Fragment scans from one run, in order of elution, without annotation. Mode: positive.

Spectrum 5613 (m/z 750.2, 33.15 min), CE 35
major (over 30%): 731.5.

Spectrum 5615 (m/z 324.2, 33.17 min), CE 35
major (over 30%): 268.3. minor (up to 5%): 212.1.

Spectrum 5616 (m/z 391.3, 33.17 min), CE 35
major (over 30%): 149.0	150.0	279.6	333.4. moderate (5 to 30%): 145.1	200.3	261.0	342.8	362.0. minor (up to 5%): 257.1	280.2	289.3.

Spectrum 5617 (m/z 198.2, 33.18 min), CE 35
major (over 30%): 69.0	80.9	82.9	92.9	97.0	99.8	110.9	121.0	128.1	156.3	157.0	163.1	180.0. moderate (5 to 30%): 78.8	84.5	107.0	113.9	142.2.

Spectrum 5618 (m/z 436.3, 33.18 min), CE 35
major (over 30%): 391.0. minor (up to 5%): 260.7	400.3.

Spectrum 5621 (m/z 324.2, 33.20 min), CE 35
major (over 30%): 268.2. minor (up to 5%): 212.1.

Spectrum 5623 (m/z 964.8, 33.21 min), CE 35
major (over 30%): 547.6	921.3.

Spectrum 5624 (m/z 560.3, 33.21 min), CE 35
major (over 30%): 519.4.

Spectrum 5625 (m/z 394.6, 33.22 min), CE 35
major (over 30%): 265.0	335.0	349.4	377.5. moderate (5 to 30%): 348.5.

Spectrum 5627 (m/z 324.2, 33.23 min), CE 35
major (over 30%): 268.2.

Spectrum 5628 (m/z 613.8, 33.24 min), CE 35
major (over 30%): 382.2	596.3	604.0.

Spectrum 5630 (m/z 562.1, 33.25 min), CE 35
major (over 30%): 382.1.

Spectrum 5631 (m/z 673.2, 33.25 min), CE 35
major (over 30%): 654.6.

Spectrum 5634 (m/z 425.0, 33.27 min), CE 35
major (over 30%): 122.3	379.0	386.5	423.0. moderate (5 to 30%): 403.8	407.2.

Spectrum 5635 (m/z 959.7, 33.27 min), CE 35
major (over 30%): 408.7	619.8	628.4	808.0.

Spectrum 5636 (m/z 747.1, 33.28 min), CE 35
major (over 30%): 463.2	709.0	710.4	724.4. moderate (5 to 30%): 633.5	703.1	728.3	729.2.

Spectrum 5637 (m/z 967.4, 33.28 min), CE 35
major (over 30%): 937.8.

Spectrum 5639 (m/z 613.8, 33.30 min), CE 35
major (over 30%): 176.9	563.5	567.3	572.2	592.0	595.1	605.0. moderate (5 to 30%): 415.1	495.9	552.0	597.0.

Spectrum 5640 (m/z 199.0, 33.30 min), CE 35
major (over 30%): 83.2	87.0	117.2	138.9	157.9	163.0	181.1. moderate (5 to 30%): 84.9	93.2	97.0	99.2	110.9	116.0	122.1	135.2	153.1	160.9	164.2.

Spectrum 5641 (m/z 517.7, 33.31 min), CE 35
major (over 30%): 459.3.

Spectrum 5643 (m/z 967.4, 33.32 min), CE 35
major (over 30%): 920.6	921.7	927.0.

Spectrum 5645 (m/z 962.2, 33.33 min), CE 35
major (over 30%): 467.9	877.6	953.4. moderate (5 to 30%): 882.1.

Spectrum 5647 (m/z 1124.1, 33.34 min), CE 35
major (over 30%): 351.5	765.9. moderate (5 to 30%): 507.3.

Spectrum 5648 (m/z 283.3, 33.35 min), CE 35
major (over 30%): 177.1	247.3	265.1. moderate (5 to 30%): 107.1	110.9	120.9	132.9	134.7	137.1	151.1	168.9	191.3	195.0	199.2	224.2	227.4	241.3	263.0.

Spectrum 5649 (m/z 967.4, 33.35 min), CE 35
major (over 30%): 820.7	936.7.

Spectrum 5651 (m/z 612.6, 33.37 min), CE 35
major (over 30%): 576.9	602.7	603.7. moderate (5 to 30%): 244.0	358.2	565.8	567.7.

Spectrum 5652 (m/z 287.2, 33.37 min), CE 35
major (over 30%): 176.9	199.1	240.9	269.1. moderate (5 to 30%): 149.4	185.1	187.1	214.9	224.9	225.5	227.1	242.0	251.2	252.4. minor (up to 5%): 246.1.

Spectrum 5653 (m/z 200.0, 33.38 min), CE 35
major (over 30%): 159.0. moderate (5 to 30%): 84.9	99.2	122.9	182.1. minor (up to 5%): 83.0	122.0	176.7.

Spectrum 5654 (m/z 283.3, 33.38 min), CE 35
major (over 30%): 265.2. moderate (5 to 30%): 121.0	122.8	132.9	135.0	171.1	191.5	195.2	213.4	222.9	227.2	243.0	247.2	252.0	266.3. minor (up to 5%): 131.0	239.1	242.2.

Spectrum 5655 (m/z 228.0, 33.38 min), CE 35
major (over 30%): 186.8. moderate (5 to 30%): 187.5.

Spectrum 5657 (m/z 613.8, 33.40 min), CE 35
major (over 30%): 376.6	602.0	613.7.

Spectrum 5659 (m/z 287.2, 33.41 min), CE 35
major (over 30%): 124.8	199.1	225.1	241.2	269.1. moderate (5 to 30%): 187.4	259.4.

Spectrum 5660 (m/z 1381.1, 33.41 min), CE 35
major (over 30%): 649.9	668.0	1348.0.

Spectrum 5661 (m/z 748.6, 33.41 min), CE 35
major (over 30%): 719.9.

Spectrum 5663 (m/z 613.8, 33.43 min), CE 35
major (over 30%): 260.2	455.1	537.1	590.9. moderate (5 to 30%): 595.4.

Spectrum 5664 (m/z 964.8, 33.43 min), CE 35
major (over 30%): 556.5	928.5. moderate (5 to 30%): 622.0.

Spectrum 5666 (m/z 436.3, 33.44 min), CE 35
major (over 30%): 196.4	260.5	308.0	312.8	357.4	392.2	401.1. moderate (5 to 30%): 391.2	396.7.

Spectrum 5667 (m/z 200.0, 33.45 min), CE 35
major (over 30%): 158.9. moderate (5 to 30%): 81.1. minor (up to 5%): 155.8	182.1.

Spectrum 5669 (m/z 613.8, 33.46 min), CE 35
major (over 30%): 221.1	566.9.

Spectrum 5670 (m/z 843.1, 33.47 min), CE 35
major (over 30%): 789.1.

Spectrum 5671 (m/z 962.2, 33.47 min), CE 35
major (over 30%): 294.4	754.3	871.9.

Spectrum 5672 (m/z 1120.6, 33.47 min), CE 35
major (over 30%): 1114.4.

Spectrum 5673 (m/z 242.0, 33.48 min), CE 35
major (over 30%): 200.9. moderate (5 to 30%): 205.4	206.2	211.1	214.2	224.1	226.2. minor (up to 5%): 83.0	135.0.

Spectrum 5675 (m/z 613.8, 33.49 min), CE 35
major (over 30%): 282.1	571.6	595.8.

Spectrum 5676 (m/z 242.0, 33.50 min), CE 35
major (over 30%): 200.9. moderate (5 to 30%): 164.1.

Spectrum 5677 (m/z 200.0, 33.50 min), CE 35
major (over 30%): 158.8. minor (up to 5%): 72.2	94.0	107.2	158.0	183.3.

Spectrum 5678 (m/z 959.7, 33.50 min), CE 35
major (over 30%): 644.9	725.4	853.4.

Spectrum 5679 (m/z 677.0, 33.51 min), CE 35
major (over 30%): 453.1	659.4.

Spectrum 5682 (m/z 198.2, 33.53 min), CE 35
major (over 30%): 83.0	97.0	106.9	125.2	138.6	156.8	178.0	181.3. moderate (5 to 30%): 68.9	81.2	93.0	95.2	100.1	105.1	110.9	121.1	128.2	180.2.

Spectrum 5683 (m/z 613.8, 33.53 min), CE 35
major (over 30%): 326.8	341.0	455.3	486.9	576.7	577.9	596.7.

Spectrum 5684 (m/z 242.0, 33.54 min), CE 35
major (over 30%): 200.8. minor (up to 5%): 142.7.

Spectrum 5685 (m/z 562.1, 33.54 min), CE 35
major (over 30%): 517.5	525.4	561.9. moderate (5 to 30%): 520.7.

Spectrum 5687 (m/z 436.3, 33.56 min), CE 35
major (over 30%): 391.0. moderate (5 to 30%): 394.9. minor (up to 5%): 190.4	419.3	436.4.

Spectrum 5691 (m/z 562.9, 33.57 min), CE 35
major (over 30%): 516.8	545.2. moderate (5 to 30%): 142.9	504.9.

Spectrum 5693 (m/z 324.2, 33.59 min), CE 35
major (over 30%): 268.2. moderate (5 to 30%): 212.1.

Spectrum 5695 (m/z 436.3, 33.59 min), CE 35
major (over 30%): 390.8	391.4. minor (up to 5%): 286.9.

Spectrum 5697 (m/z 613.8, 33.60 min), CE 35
major (over 30%): 412.5.

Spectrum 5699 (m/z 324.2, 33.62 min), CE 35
major (over 30%): 268.1.

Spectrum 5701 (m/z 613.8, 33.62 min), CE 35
major (over 30%): 455.6.

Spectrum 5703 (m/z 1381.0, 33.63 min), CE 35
major (over 30%): 741.9.

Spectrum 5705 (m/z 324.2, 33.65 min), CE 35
major (over 30%): 268.2. minor (up to 5%): 212.1.

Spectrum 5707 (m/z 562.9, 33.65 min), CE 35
major (over 30%): 544.2	553.5.

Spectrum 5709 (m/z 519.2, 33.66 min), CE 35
major (over 30%): 240.1.

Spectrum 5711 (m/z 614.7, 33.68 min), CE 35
major (over 30%): 403.1	540.0	569.1	579.6	589.6.

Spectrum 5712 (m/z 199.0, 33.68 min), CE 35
major (over 30%): 139.2	158.0	181.1. moderate (5 to 30%): 60.1	82.9	84.3	93.1	111.0	113.7	121.1	122.2	123.2	137.1	141.1.

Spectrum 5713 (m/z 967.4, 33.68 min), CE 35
major (over 30%): 418.3	662.5	691.1	700.8. moderate (5 to 30%): 537.5.

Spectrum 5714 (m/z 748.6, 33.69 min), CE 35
major (over 30%): 408.3	537.9.

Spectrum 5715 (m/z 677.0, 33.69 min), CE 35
major (over 30%): 506.4	668.0.

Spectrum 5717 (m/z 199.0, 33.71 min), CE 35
major (over 30%): 82.9	84.0	100.0	107.0	125.0	158.0	163.0	181.1. moderate (5 to 30%): 95.0	97.0	114.3	121.1	122.1	123.1	126.0	128.1	156.1	157.1.

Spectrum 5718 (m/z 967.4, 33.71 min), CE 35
major (over 30%): 700.7.

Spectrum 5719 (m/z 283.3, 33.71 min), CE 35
major (over 30%): 239.2	247.2	265.3. moderate (5 to 30%): 88.9	95.1	133.0	163.2	177.0	191.5	211.0	221.2	264.6. minor (up to 5%): 97.2	109.0	165.4	169.1	241.5.

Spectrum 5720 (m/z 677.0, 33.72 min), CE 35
major (over 30%): 640.5.

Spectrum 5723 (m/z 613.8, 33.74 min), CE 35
major (over 30%): 356.5	544.2	590.1	596.4. moderate (5 to 30%): 545.9	567.9	604.8.

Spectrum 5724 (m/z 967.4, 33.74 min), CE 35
major (over 30%): 527.4	767.7	865.2	948.7.

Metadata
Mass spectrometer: LTQ-FT (Thermo Fisher Scientific)
Run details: a blank or control run
Study: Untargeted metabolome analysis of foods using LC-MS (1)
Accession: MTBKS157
